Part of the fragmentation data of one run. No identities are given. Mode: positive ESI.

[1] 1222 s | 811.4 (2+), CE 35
[
308.1 = 3.8
666.1 = 21.5
666.9 = 3.0
680.0 = 53.6
680.9 = 12.9
722.7 = 14.1
723.5 = 3.7
727.8 = 6.9
736.5 = 100.0
737.4 = 22.5
787.8 = 11.3
788.5 = 9.1
793.6 = 6.9
994.3 = 5.1
995.3 = 2.9
1065.3 = 6.8
1066.4 = 6.2
1164.4 = 17.2
1165.4 = 15.9
1166.4 = 3.8
1221.5 = 6.9
1222.5 = 7.1
]

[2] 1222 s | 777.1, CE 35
[
600.9 = 50.3
606.9 = 73.5
654.2 = 31.0
682.3 = 45.6
714.9 = 37.1
721.2 = 100.0
730.0 = 33.3
739.2 = 36.1
748.2 = 46.3
752.0 = 63.5
759.4 = 38.4
]

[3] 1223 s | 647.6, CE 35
[
396.6 = 65.4
606.8 = 58.1
607.5 = 51.4
608.2 = 53.1
612.0 = 71.9
632.1 = 100.0
]

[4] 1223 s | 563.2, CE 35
[
221.8 = 52.1
229.5 = 28.9
234.8 = 43.3
253.2 = 31.1
260.2 = 23.4
308.1 = 27.8
316.3 = 24.0
351.4 = 28.7
368.9 = 37.5
370.2 = 33.7
400.8 = 73.1
428.2 = 21.1
441.9 = 55.0
472.9 = 19.3
519.1 = 30.4
525.9 = 100.0
530.1 = 40.2
533.1 = 23.9
534.0 = 94.5
534.6 = 17.2
545.5 = 80.3
548.4 = 20.3
]

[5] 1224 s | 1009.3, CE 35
[
316.3 = 5.9
332.2 = 19.4
339.1 = 80.2
347.2 = 100.0
508.9 = 52.0
671.1 = 14.4
839.9 = 5.2
843.4 = 7.8
846.5 = 20.1
852.7 = 8.3
860.7 = 8.3
868.3 = 13.2
912.6 = 10.2
913.6 = 6.5
918.9 = 7.9
930.5 = 9.5
938.8 = 11.0
940.1 = 7.6
953.9 = 7.2
965.1 = 5.1
978.5 = 9.6
1005.5 = 6.8
]

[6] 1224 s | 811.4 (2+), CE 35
[
308.2 = 4.3
666.1 = 22.9
666.9 = 3.9
680.0 = 69.9
680.9 = 11.7
722.5 = 19.3
723.4 = 5.0
727.9 = 5.3
736.6 = 100.0
737.5 = 18.2
787.7 = 7.8
788.5 = 9.1
793.1 = 7.2
793.9 = 7.2
994.3 = 4.7
1065.4 = 10.1
1066.4 = 7.1
1164.4 = 22.3
1165.5 = 15.0
1166.5 = 4.4
1221.5 = 11.0
1222.4 = 5.7
]

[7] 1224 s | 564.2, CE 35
[
193.3 = 35.5
270.2 = 22.9
300.5 = 30.9
314.2 = 19.5
316.1 = 16.9
337.3 = 51.8
390.7 = 29.0
418.5 = 100.0
419.7 = 14.7
425.2 = 30.9
430.1 = 35.5
462.4 = 73.2
475.9 = 19.5
480.6 = 83.7
501.8 = 17.0
510.9 = 44.3
520.8 = 19.8
530.2 = 37.5
534.9 = 13.5
538.5 = 19.4
541.5 = 55.3
554.9 = 45.2
]

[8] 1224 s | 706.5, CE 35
[
593.6 = 23.2
607.0 = 100.0
612.0 = 53.3
649.9 = 34.8
658.2 = 63.9
663.0 = 29.3
666.3 = 22.3
668.7 = 22.9
680.3 = 30.5
682.4 = 49.9
686.7 = 44.6
688.7 = 31.4
]

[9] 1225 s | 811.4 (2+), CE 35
[
308.3 = 4.0
666.1 = 34.5
666.9 = 5.2
679.7 = 48.1
680.4 = 65.1
722.6 = 28.7
727.9 = 11.1
736.2 = 55.3
736.9 = 100.0
788.1 = 18.2
788.9 = 5.4
793.0 = 11.6
794.0 = 9.0
994.4 = 6.0
1065.4 = 10.3
1066.4 = 9.6
1164.5 = 27.7
1165.5 = 24.6
1166.5 = 6.4
1221.5 = 16.5
1222.4 = 11.8
1223.5 = 4.5
]

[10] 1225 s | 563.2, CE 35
[
178.9 = 21.4
395.2 = 60.8
401.2 = 24.6
410.0 = 25.5
427.3 = 21.1
432.5 = 22.7
437.1 = 40.6
448.7 = 32.8
453.3 = 39.6
459.6 = 39.4
461.1 = 32.6
466.0 = 25.7
467.3 = 71.3
476.8 = 42.5
517.8 = 49.1
518.6 = 25.7
519.5 = 21.9
531.6 = 96.8
534.3 = 100.0
546.6 = 75.4
547.4 = 37.8
553.4 = 75.4
]

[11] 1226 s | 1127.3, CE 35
[
504.3 = 3.7
640.5 = 2.1
701.6 = 2.0
770.3 = 2.1
821.8 = 5.0
866.6 = 2.5
907.6 = 2.3
949.5 = 4.3
950.5 = 4.2
951.4 = 2.1
996.5 = 2.2
997.4 = 8.1
1040.8 = 10.6
1064.7 = 3.0
1067.8 = 37.9
1068.6 = 100.0
1069.6 = 27.9
1097.5 = 3.8
1108.7 = 38.1
1109.5 = 11.6
]

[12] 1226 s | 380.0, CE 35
[
310.1 = 10.5
311.2 = 33.3
311.9 = 100.0
]

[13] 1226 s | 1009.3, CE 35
[
339.1 = 19.1
347.1 = 52.1
490.4 = 6.1
508.9 = 18.9
549.9 = 10.0
560.9 = 10.8
671.1 = 11.5
684.7 = 6.6
749.5 = 8.8
807.4 = 23.1
839.9 = 6.3
861.0 = 7.3
895.3 = 12.5
903.2 = 8.1
918.7 = 10.5
942.3 = 12.9
943.0 = 8.3
955.5 = 9.2
966.2 = 10.7
967.3 = 10.2
970.8 = 100.0
976.6 = 7.1
]

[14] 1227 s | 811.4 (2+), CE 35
[
308.2 = 4.7
666.1 = 31.7
679.7 = 45.4
680.4 = 61.8
681.4 = 5.7
722.3 = 12.5
723.1 = 20.9
727.7 = 7.7
728.4 = 4.1
736.3 = 58.0
737.1 = 100.0
788.1 = 17.2
789.1 = 4.8
793.4 = 8.8
994.4 = 6.7
1065.4 = 12.1
1066.5 = 9.5
1164.5 = 22.6
1165.5 = 16.5
1166.5 = 6.0
1221.4 = 11.0
1222.5 = 13.7
]

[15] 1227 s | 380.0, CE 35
[
310.2 = 8.2
311.2 = 35.2
312.0 = 100.0
]

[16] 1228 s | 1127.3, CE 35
[
497.4 = 5.9
657.4 = 3.0
843.5 = 3.1
855.4 = 2.6
866.5 = 4.5
969.7 = 7.1
995.7 = 2.7
996.7 = 7.7
997.4 = 4.6
998.7 = 3.2
1019.6 = 4.6
1040.5 = 11.8
1048.1 = 3.9
1066.7 = 5.3
1067.8 = 38.5
1068.5 = 100.0
1069.5 = 13.9
1085.2 = 8.2
1098.6 = 6.5
1099.7 = 3.2
1108.6 = 39.8
1109.5 = 3.7
]

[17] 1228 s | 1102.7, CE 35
[
339.3 = 8.3
392.3 = 6.3
485.3 = 22.5
486.2 = 20.3
487.2 = 7.4
504.2 = 5.4
607.2 = 14.1
608.3 = 13.0
633.4 = 5.4
647.2 = 29.6
648.3 = 32.4
665.3 = 100.0
666.4 = 95.6
746.3 = 7.1
860.2 = 5.6
892.4 = 12.2
893.3 = 10.6
971.4 = 10.1
989.5 = 11.7
1043.6 = 8.4
1044.3 = 35.4
1084.5 = 64.3
]

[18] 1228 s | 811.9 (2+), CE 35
[
308.2 = 3.7
666.2 = 20.2
667.0 = 10.5
679.9 = 25.0
680.5 = 62.3
681.4 = 5.4
723.0 = 25.1
728.1 = 8.9
736.8 = 100.0
737.5 = 43.3
788.5 = 24.6
793.7 = 11.2
794.6 = 3.5
995.4 = 4.1
1065.4 = 3.9
1066.4 = 10.1
1164.5 = 10.4
1165.5 = 24.6
1166.5 = 9.8
1221.6 = 5.0
1222.5 = 10.7
1223.5 = 5.8
]

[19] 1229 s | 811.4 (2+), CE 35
[
657.6 = 3.1
665.8 = 12.1
666.5 = 13.2
680.1 = 70.1
681.0 = 10.5
722.6 = 17.4
723.5 = 4.2
727.7 = 6.6
728.6 = 3.6
736.5 = 100.0
737.5 = 15.6
788.1 = 18.0
793.1 = 6.6
794.1 = 3.7
994.4 = 4.8
1065.3 = 10.0
1066.4 = 6.9
1164.4 = 20.7
1165.5 = 15.7
1166.5 = 5.4
1221.5 = 10.8
1222.5 = 9.5
]

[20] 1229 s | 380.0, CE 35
[
310.0 = 8.1
311.2 = 36.2
312.0 = 100.0
]

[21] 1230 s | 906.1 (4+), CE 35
[
1066.5 = 10.7
1072.8 = 11.8
1077.0 = 15.3
1079.2 = 9.8
1081.9 = 14.8
1082.7 = 39.6
1088.4 = 66.6
1089.1 = 12.4
1109.4 = 12.8
1115.3 = 61.0
1116.1 = 12.5
1121.0 = 51.0
1121.7 = 100.0
1132.2 = 17.0
1132.8 = 10.0
1153.9 = 19.7
1158.7 = 21.8
1159.7 = 17.7
1164.1 = 9.7
1164.7 = 17.5
1170.2 = 24.3
1170.9 = 17.1
]

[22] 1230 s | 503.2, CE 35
[
188.9 = 15.4
191.1 = 27.2
281.1 = 100.0
292.2 = 29.9
294.8 = 21.2
297.3 = 17.6
318.2 = 19.9
323.3 = 44.0
333.1 = 27.3
341.3 = 17.7
344.3 = 17.6
353.9 = 38.2
377.5 = 52.4
404.3 = 34.7
416.2 = 14.5
428.2 = 16.2
429.3 = 18.3
455.8 = 17.8
457.1 = 17.7
466.2 = 25.3
475.2 = 18.6
485.1 = 90.3
]

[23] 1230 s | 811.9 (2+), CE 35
[
666.2 = 24.6
666.8 = 15.1
680.2 = 72.1
681.0 = 67.3
722.8 = 20.5
723.6 = 15.7
727.6 = 6.3
728.6 = 12.7
736.7 = 90.4
737.5 = 100.0
788.6 = 24.2
793.6 = 11.6
794.4 = 6.9
995.4 = 7.0
1066.4 = 15.6
1067.5 = 8.6
1164.4 = 12.3
1165.5 = 27.6
1166.4 = 18.8
1221.6 = 7.4
1222.5 = 15.7
1223.4 = 10.7
]

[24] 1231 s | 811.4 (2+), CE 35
[
308.3 = 4.6
665.9 = 10.2
666.5 = 19.5
679.7 = 24.5
680.3 = 38.6
681.1 = 17.3
722.7 = 17.1
723.5 = 6.3
727.9 = 7.9
736.7 = 100.0
737.4 = 21.9
787.8 = 4.9
788.4 = 11.3
793.1 = 5.5
794.1 = 6.4
1065.4 = 8.9
1066.4 = 8.6
1164.4 = 18.4
1165.5 = 16.4
1166.6 = 4.6
1221.4 = 8.8
1222.5 = 10.2
]

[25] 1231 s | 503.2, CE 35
[
173.0 = 33.1
219.1 = 21.8
229.1 = 13.8
255.0 = 20.1
259.0 = 20.5
278.8 = 70.0
289.3 = 14.4
327.1 = 21.5
362.3 = 23.8
366.9 = 25.9
371.3 = 18.8
387.4 = 20.7
422.0 = 100.0
431.3 = 55.3
442.4 = 33.4
459.0 = 70.6
469.9 = 44.2
480.8 = 32.1
482.8 = 30.5
485.3 = 93.4
486.6 = 28.3
494.3 = 27.0
]

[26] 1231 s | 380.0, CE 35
[
310.1 = 8.8
311.2 = 32.0
312.0 = 100.0
]

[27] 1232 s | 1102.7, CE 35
[
339.2 = 5.7
340.2 = 6.2
357.4 = 4.0
391.3 = 6.6
485.2 = 17.5
486.3 = 20.5
487.3 = 8.9
504.2 = 7.4
535.6 = 4.2
607.2 = 4.4
608.3 = 11.5
633.3 = 4.5
647.2 = 22.4
648.2 = 26.4
665.2 = 77.3
666.3 = 100.0
892.3 = 10.7
893.4 = 10.1
989.1 = 9.6
1044.4 = 27.3
1084.5 = 40.6
1085.2 = 4.7
]

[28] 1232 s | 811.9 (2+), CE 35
[
666.2 = 26.3
667.0 = 17.0
680.2 = 80.4
680.9 = 52.9
722.8 = 21.9
723.7 = 14.7
728.0 = 10.3
736.7 = 100.0
737.5 = 89.3
788.6 = 27.0
789.5 = 6.2
794.1 = 13.2
994.4 = 5.4
995.4 = 6.8
1066.4 = 13.3
1067.4 = 6.6
1164.4 = 12.2
1165.5 = 33.0
1166.5 = 12.5
1221.5 = 5.8
1222.6 = 12.2
1223.5 = 8.6
]

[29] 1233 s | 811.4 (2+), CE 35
[
308.2 = 3.8
666.1 = 23.4
666.9 = 5.6
680.1 = 71.8
681.0 = 11.6
722.6 = 19.3
723.5 = 4.3
727.7 = 6.9
736.5 = 100.0
737.3 = 22.5
787.8 = 8.1
788.6 = 12.4
793.1 = 5.9
794.0 = 3.9
994.4 = 4.5
1065.4 = 8.9
1066.4 = 6.2
1164.4 = 19.6
1165.4 = 15.7
1166.4 = 4.5
1221.5 = 10.3
1222.5 = 8.7
]

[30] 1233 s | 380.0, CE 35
[
310.1 = 13.7
311.2 = 44.7
312.0 = 100.0
]

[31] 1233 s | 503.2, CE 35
[
197.2 = 14.0
219.3 = 42.3
237.3 = 19.6
262.2 = 28.8
264.3 = 20.3
288.4 = 13.2
308.2 = 28.4
340.5 = 19.9
363.7 = 41.2
374.5 = 30.4
381.1 = 13.4
398.6 = 27.1
404.0 = 44.6
428.0 = 18.8
432.6 = 51.2
445.1 = 65.8
477.9 = 33.4
480.9 = 25.1
483.4 = 22.2
484.4 = 38.4
485.1 = 46.7
493.6 = 100.0
]

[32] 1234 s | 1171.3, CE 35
[
561.1 = 69.8
912.5 = 51.7
919.4 = 69.1
948.0 = 36.1
991.5 = 39.3
1007.6 = 48.5
1045.5 = 70.2
1124.7 = 48.6
1141.0 = 92.4
1142.6 = 100.0
1143.4 = 89.2
]

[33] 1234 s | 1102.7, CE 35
[
339.2 = 6.0
357.2 = 3.9
392.2 = 5.0
485.2 = 16.0
486.2 = 21.2
487.2 = 7.9
504.1 = 6.4
514.4 = 6.3
607.3 = 10.3
608.3 = 9.2
647.3 = 20.5
648.3 = 26.8
665.2 = 67.0
666.3 = 100.0
746.3 = 5.5
875.6 = 5.9
892.3 = 10.6
893.4 = 9.9
971.3 = 5.8
1044.3 = 30.8
1083.8 = 4.3
1084.6 = 49.1
]

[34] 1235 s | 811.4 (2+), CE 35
[
308.2 = 3.6
665.8 = 10.1
666.5 = 15.4
680.1 = 72.0
681.0 = 10.4
722.7 = 18.1
723.5 = 3.6
727.7 = 4.6
736.6 = 100.0
737.4 = 15.2
787.7 = 7.2
788.4 = 9.8
793.5 = 5.8
994.4 = 4.9
1065.4 = 8.4
1066.4 = 5.6
1164.5 = 20.0
1165.5 = 15.3
1166.6 = 4.5
1221.5 = 8.9
1222.5 = 7.8
1223.6 = 3.3
]

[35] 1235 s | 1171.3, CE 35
[
759.3 = 29.1
847.3 = 82.3
880.4 = 36.6
883.2 = 71.4
897.2 = 100.0
]

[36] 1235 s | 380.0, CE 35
[
310.0 = 9.4
311.2 = 36.4
312.0 = 100.0
]

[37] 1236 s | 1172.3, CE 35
[
654.4 = 47.4
832.5 = 74.6
833.6 = 13.4
856.4 = 34.8
1034.0 = 30.4
1080.6 = 100.0
1087.3 = 25.7
]

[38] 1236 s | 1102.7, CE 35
[
339.3 = 9.1
485.4 = 19.2
486.3 = 28.2
487.1 = 7.4
504.2 = 11.3
514.1 = 4.7
536.1 = 4.9
537.2 = 5.0
607.3 = 7.5
608.3 = 11.1
647.2 = 21.2
648.3 = 30.6
665.2 = 53.7
666.2 = 100.0
746.4 = 6.1
834.7 = 6.0
892.4 = 8.6
893.3 = 9.9
971.1 = 5.2
989.2 = 7.5
1044.4 = 34.9
1084.6 = 48.1
]

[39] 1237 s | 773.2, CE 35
[
302.0 = 13.6
317.1 = 100.0
359.0 = 5.0
449.1 = 8.9
479.1 = 8.5
578.5 = 2.7
640.8 = 9.1
754.5 = 5.2
]

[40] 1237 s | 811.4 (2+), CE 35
[
666.1 = 25.0
666.9 = 3.8
679.8 = 28.9
680.4 = 43.1
722.3 = 11.7
723.1 = 10.8
727.7 = 9.9
736.5 = 100.0
737.3 = 21.9
788.1 = 12.9
788.9 = 4.0
793.2 = 11.4
794.0 = 5.0
994.4 = 5.3
995.4 = 3.9
1065.4 = 10.3
1066.5 = 6.5
1164.5 = 22.2
1165.5 = 17.7
1166.5 = 6.5
1221.4 = 9.6
1222.5 = 7.5
]

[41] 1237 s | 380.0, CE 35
[
310.0 = 9.9
311.2 = 44.3
312.0 = 100.0
]

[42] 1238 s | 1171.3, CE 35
[
652.1 = 70.0
653.5 = 100.0
854.2 = 46.2
993.8 = 35.0
1008.7 = 48.1
1085.4 = 42.5
1139.4 = 19.9
]

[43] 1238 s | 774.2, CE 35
[
302.1 = 15.1
303.0 = 40.5
317.2 = 100.0
318.1 = 87.7
350.2 = 11.0
359.5 = 9.9
360.4 = 15.0
425.8 = 9.7
450.1 = 16.4
480.0 = 11.1
534.8 = 11.7
554.2 = 9.9
580.2 = 13.0
588.6 = 10.9
598.3 = 42.6
612.2 = 13.8
631.5 = 17.2
641.8 = 31.1
676.4 = 22.8
681.7 = 10.4
719.3 = 24.3
759.4 = 36.5
]

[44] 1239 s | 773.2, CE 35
[
302.1 = 10.3
317.1 = 100.0
359.1 = 5.2
449.1 = 6.0
461.2 = 2.9
479.0 = 8.0
611.0 = 3.9
640.9 = 6.8
]

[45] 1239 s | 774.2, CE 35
[
255.1 = 3.6
266.9 = 6.9
303.2 = 10.1
317.2 = 100.0
318.1 = 70.4
330.2 = 8.6
359.2 = 4.6
396.2 = 7.3
461.1 = 4.1
461.9 = 6.0
478.8 = 8.6
492.1 = 3.7
563.2 = 3.4
572.3 = 3.6
576.5 = 4.9
594.1 = 10.6
598.3 = 26.9
611.3 = 6.3
612.0 = 14.4
642.1 = 16.2
685.4 = 3.6
756.1 = 11.6
]

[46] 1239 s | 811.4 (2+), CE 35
[
665.7 = 10.2
666.4 = 14.9
680.1 = 73.0
680.9 = 14.5
722.7 = 21.3
723.8 = 2.9
727.7 = 6.1
728.4 = 3.9
736.6 = 100.0
737.4 = 22.6
788.2 = 13.7
788.9 = 4.1
793.5 = 11.4
994.4 = 5.1
1065.3 = 8.4
1066.4 = 7.3
1164.5 = 19.3
1165.5 = 15.3
1166.5 = 4.3
1221.5 = 9.0
1222.5 = 8.3
1223.6 = 2.8
]

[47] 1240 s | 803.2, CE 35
[
331.2 = 2.3
332.2 = 9.3
347.1 = 100.0
389.1 = 8.4
479.1 = 4.9
509.0 = 6.9
640.8 = 3.0
658.6 = 2.1
670.9 = 4.4
672.9 = 6.4
715.1 = 2.3
729.5 = 6.1
737.3 = 3.1
]

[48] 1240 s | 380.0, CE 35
[
310.1 = 8.4
311.1 = 31.1
311.9 = 100.0
]

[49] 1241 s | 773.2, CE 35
[
302.1 = 11.2
317.1 = 100.0
359.1 = 5.3
449.1 = 4.3
461.1 = 2.8
478.5 = 2.1
479.1 = 4.9
611.0 = 2.7
640.8 = 9.1
]

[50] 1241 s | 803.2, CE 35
[
317.1 = 2.9
331.2 = 2.5
332.1 = 14.7
347.2 = 100.0
389.2 = 10.8
479.1 = 8.3
491.1 = 2.6
509.0 = 5.9
640.9 = 3.7
670.7 = 4.2
729.2 = 3.1
]

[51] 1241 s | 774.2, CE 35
[
302.1 = 11.5
303.2 = 25.6
317.1 = 100.0
318.1 = 96.9
359.1 = 13.9
359.9 = 9.2
412.2 = 9.0
432.5 = 8.0
450.3 = 20.0
462.1 = 5.7
478.8 = 5.9
491.9 = 6.2
544.4 = 8.3
598.4 = 26.2
611.2 = 19.8
612.3 = 39.0
653.3 = 9.0
667.2 = 9.2
687.4 = 8.2
720.3 = 5.8
757.9 = 6.2
762.2 = 14.3
]

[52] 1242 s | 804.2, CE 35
[
273.0 = 4.9
332.0 = 6.7
346.2 = 4.8
347.1 = 100.0
348.2 = 86.1
389.3 = 10.8
390.2 = 7.7
479.1 = 9.0
480.2 = 6.0
510.0 = 12.2
596.2 = 4.7
658.8 = 7.8
666.8 = 4.3
671.6 = 10.7
672.6 = 16.3
673.5 = 7.4
729.1 = 13.3
729.9 = 14.9
730.5 = 4.8
745.9 = 5.9
780.8 = 7.4
785.6 = 5.1
]

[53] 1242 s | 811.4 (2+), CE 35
[
666.1 = 31.1
666.9 = 3.9
680.0 = 100.0
681.0 = 16.1
722.7 = 25.2
723.5 = 4.1
728.1 = 6.3
736.3 = 72.6
737.0 = 84.8
737.9 = 4.2
788.1 = 23.4
788.9 = 4.1
792.8 = 5.0
793.6 = 11.7
994.3 = 6.2
1065.5 = 14.4
1066.5 = 9.5
1164.4 = 25.8
1165.5 = 22.1
1166.5 = 4.5
1221.4 = 13.3
1222.5 = 13.5
]

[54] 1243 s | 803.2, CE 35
[
317.1 = 3.1
331.1 = 2.8
332.1 = 16.9
347.1 = 100.0
359.3 = 2.2
389.3 = 22.1
413.2 = 2.1
479.2 = 19.1
491.3 = 6.5
509.2 = 4.1
521.0 = 7.2
641.0 = 9.5
658.9 = 3.7
670.8 = 3.1
673.0 = 2.2
709.1 = 2.5
729.3 = 9.9
736.9 = 2.2
784.1 = 3.4
]

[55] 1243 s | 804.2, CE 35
[
331.1 = 2.1
332.1 = 13.5
347.1 = 100.0
389.1 = 6.2
479.1 = 5.6
491.2 = 2.6
508.9 = 7.1
641.0 = 4.0
670.7 = 7.6
]

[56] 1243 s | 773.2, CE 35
[
301.3 = 5.4
302.1 = 13.7
317.1 = 100.0
359.1 = 9.3
449.2 = 16.9
461.1 = 9.4
479.0 = 7.6
611.0 = 14.2
614.0 = 6.2
641.0 = 12.7
654.1 = 5.5
673.8 = 9.5
695.6 = 4.8
720.1 = 45.5
723.6 = 9.0
737.9 = 19.0
740.3 = 8.2
742.6 = 7.7
750.1 = 11.2
751.6 = 4.8
753.6 = 13.0
755.3 = 5.8
]

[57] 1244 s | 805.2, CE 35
[
249.4 = 15.4
319.2 = 14.4
347.2 = 26.1
348.1 = 100.0
349.2 = 62.0
357.0 = 10.9
389.2 = 30.0
390.2 = 58.0
391.2 = 33.6
464.3 = 10.9
478.9 = 18.1
480.1 = 15.6
493.3 = 13.8
511.2 = 46.2
638.7 = 19.3
641.7 = 28.3
643.1 = 95.7
723.9 = 48.7
730.2 = 25.2
737.6 = 11.0
770.6 = 75.2
785.4 = 26.8
]

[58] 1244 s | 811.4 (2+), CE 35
[
665.7 = 8.0
666.5 = 16.0
680.1 = 70.7
680.9 = 13.7
722.4 = 9.9
723.0 = 16.2
727.7 = 5.7
728.5 = 4.9
736.6 = 100.0
737.5 = 21.2
788.0 = 9.9
788.6 = 11.7
793.6 = 6.9
994.4 = 5.4
995.5 = 3.8
1065.4 = 8.5
1066.4 = 8.6
1164.5 = 14.2
1165.5 = 21.4
1166.5 = 3.9
1221.5 = 10.2
1222.5 = 11.4
]

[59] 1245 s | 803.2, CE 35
[
331.1 = 2.3
332.1 = 17.0
347.1 = 100.0
389.1 = 17.4
479.1 = 12.9
491.1 = 4.9
509.0 = 7.5
641.1 = 8.4
670.9 = 7.0
]

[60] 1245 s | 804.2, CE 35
[
331.1 = 2.1
332.1 = 14.5
347.1 = 100.0
348.1 = 13.7
389.1 = 6.1
479.1 = 5.3
491.1 = 2.2
509.0 = 5.4
641.0 = 3.5
670.9 = 6.5
]

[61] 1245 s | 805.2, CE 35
[
332.9 = 65.1
347.4 = 24.0
348.2 = 99.8
349.2 = 69.5
389.4 = 29.2
390.2 = 67.3
478.8 = 28.1
493.2 = 100.0
511.5 = 18.0
556.3 = 30.3
655.1 = 37.4
666.0 = 45.8
673.5 = 28.0
754.0 = 81.0
782.3 = 71.4
]

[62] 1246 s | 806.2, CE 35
[
288.3 = 31.2
334.3 = 21.9
347.0 = 19.8
348.2 = 51.7
349.3 = 100.0
389.3 = 7.6
400.0 = 12.9
433.0 = 14.9
480.2 = 11.0
504.1 = 16.6
564.3 = 10.8
586.2 = 24.3
626.5 = 5.0
643.0 = 5.7
658.9 = 17.9
674.1 = 53.1
760.4 = 23.7
770.4 = 66.8
]

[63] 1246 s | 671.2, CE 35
[
332.1 = 3.8
347.1 = 100.0
509.0 = 4.4
]

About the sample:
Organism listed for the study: Spinacia oleracea
Mass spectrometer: LTQ-FT (Thermo Fisher Scientific)
Sample: cultivar: Wasesaradaakari; tissue: leaf; organism: Spinacia oleracea
